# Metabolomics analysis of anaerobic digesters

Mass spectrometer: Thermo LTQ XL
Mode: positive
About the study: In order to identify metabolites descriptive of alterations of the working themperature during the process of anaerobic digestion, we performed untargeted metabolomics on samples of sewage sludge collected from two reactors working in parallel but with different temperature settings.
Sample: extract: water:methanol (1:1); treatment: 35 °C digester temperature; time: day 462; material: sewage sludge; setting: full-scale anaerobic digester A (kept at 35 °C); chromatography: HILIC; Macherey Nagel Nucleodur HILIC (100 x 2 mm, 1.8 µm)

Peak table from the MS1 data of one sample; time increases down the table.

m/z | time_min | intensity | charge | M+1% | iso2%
104.992 | 20.16 | 1.8e4 | - | - | -
182.031 | 20.16 | 1.2e4 | - | - | -
164.123 | 20.16 | 8.1e3 | - | - | -
81.044 | 20.18 | 8.1e3 | - | - | -
524.305 | 20.19 | 8.1e3 | - | - | -
146.094 | 20.21 | 2.3e4 | - | - | -
153.090 | 20.21 | 8.9e3 | - | - | -
288.117 | 20.22 | 1.3e4 | - | - | -
286.119 | 20.24 | 2.4e4 | - | - | -
195.122 | 20.24 | 1.0e4 | - | - | -
289.112 | 20.24 | 7.9e3 | - | - | -
140.001 | 20.25 | 2.3e5 | 1 | 4 | -
459.350 | 20.25 | 8.8e3 | - | - | -
98.975 | 20.25 | 8.3e3 | - | - | -
326.067 | 20.27 | 1.9e4 | - | - | -
96.921 | 20.27 | 1.2e4 | - | - | -
164.094 | 20.27 | 9.8e3 | - | - | -
206.991 | 20.27 | 8.8e3 | - | - | -
64.015 | 20.28 | 3.8e5 | - | - | -
200.018 | 20.28 | 8.2e3 | - | - | -
165.109 | 20.30 | 2.8e5 | - | - | -
213.934 | 20.30 | 1.1e4 | - | - | -
237.978 | 20.30 | 9.3e3 | - | - | -
109.076 | 20.30 | 8.5e3 | - | - | -
104.106 | 20.30 | 8.1e3 | - | - | -
81.987 | 20.31 | 2.8e4 | - | - | -
112.895 | 20.31 | 2.0e4 | - | - | -
288.117 | 20.31 | 1.5e4 | - | - | -
104.992 | 20.33 | 1.2e4 | - | - | -
503.376 | 20.33 | 9.2e3 | - | - | -
81.044 | 20.34 | 9.4e3 | - | - | -
140.001 | 20.36 | 2.3e5 | - | - | -
286.108 | 20.36 | 1.7e4 | - | - | -
212.086 | 20.36 | 1.0e4 | - | - | -
112.895 | 20.39 | 2.0e4 | - | - | -
207.159 | 20.39 | 1.0e4 | - | - | -
268.097 | 20.45 | 2.6e4 | - | - | -
267.171 | 20.45 | 1.0e4 | - | - | -
158.986 | 20.45 | 8.8e3 | - | - | -
117.113 | 20.46 | 1.2e4 | - | - | -
158.984 | 20.46 | 1.1e4 | - | - | -
200.018 | 20.46 | 1.0e4 | - | - | -
104.107 | 20.46 | 9.4e3 | - | - | -
60.045 | 20.46 | 8.4e3 | - | - | -
64.015 | 20.48 | 3.4e5 | - | - | -
165.109 | 20.48 | 2.6e5 | - | - | -
325.072 | 20.48 | 1.9e4 | - | - | -
146.094 | 20.48 | 1.7e4 | - | - | -
114.091 | 20.51 | 1.3e4 | - | - | -
243.287 | 20.51 | 9.9e3 | - | - | -
164.124 | 20.51 | 8.0e3 | - | - | -
60.045 | 20.51 | 7.7e3 | - | - | -
194.692 | 20.52 | 7.7e3 | - | - | -
256.973 | 20.54 | 1.3e4 | - | - | -
138.938 | 20.54 | 9.7e3 | - | - | -
69.044 | 20.54 | 8.3e3 | - | - | -
419.277 | 20.55 | 1.6e4 | - | - | -
105.042 | 20.58 | 1.0e4 | - | - | -
74.096 | 20.60 | 1.3e5 | - | - | -
164.124 | 20.60 | 8.8e3 | - | - | -
382.028 | 20.61 | 8.2e3 | - | - | -
64.015 | 20.63 | 3.6e5 | - | - | -
164.107 | 20.63 | 7.1e4 | - | - | -
114.892 | 20.63 | 1.1e4 | - | - | -
139.991 | 20.63 | 7.9e3 | - | - | -
325.072 | 20.64 | 1.8e4 | - | - | -
306.263 | 20.66 | 1.0e4 | - | - | -
218.996 | 20.67 | 8.4e3 | - | - | -
158.996 | 20.69 | 4.6e4 | - | - | -
165.109 | 20.72 | 2.6e5 | - | - | -
325.072 | 20.72 | 1.8e4 | - | - | -
114.091 | 20.72 | 1.6e4 | - | - | -
105.042 | 20.72 | 1.1e4 | - | - | -
98.975 | 20.78 | 9.4e3 | - | - | -
503.376 | 20.80 | 9.4e3 | - | - | -
117.113 | 20.81 | 1.6e4 | - | - | -
155.154 | 20.81 | 9.2e3 | - | - | -
164.140 | 20.83 | 1.7e4 | - | - | -
81.987 | 20.84 | 2.4e4 | - | - | -
354.941 | 20.84 | 8.2e3 | - | - | -
194.117 | 20.84 | 8.0e3 | - | - | -
64.015 | 20.86 | 3.3e5 | 1 | 1 | -
165.109 | 20.86 | 2.8e5 | - | - | -
222.163 | 20.86 | 8.2e3 | - | - | -
164.107 | 20.87 | 7.2e4 | - | - | -
164.116 | 20.87 | 3.1e4 | - | - | -
286.107 | 20.87 | 2.1e4 | - | - | -
435.250 | 20.87 | 1.6e4 | - | - | -
77.071 | 20.87 | 1.3e4 | - | - | -
406.202 | 20.87 | 1.2e4 | - | - | -
267.172 | 20.87 | 8.2e3 | - | - | -
464.306 | 20.87 | 7.9e3 | - | - | -
158.996 | 20.88 | 4.2e4 | - | - | -
164.079 | 20.88 | 1.6e4 | - | - | -
104.992 | 20.88 | 9.8e3 | - | - | -
287.116 | 20.90 | 1.3e5 | - | - | -
480.280 | 20.90 | 9.8e3 | - | - | -
140.001 | 20.93 | 2.0e5 | - | - | -
181.028 | 20.95 | 2.2e5 | - | - | -
286.105 | 20.95 | 1.6e4 | - | - | -
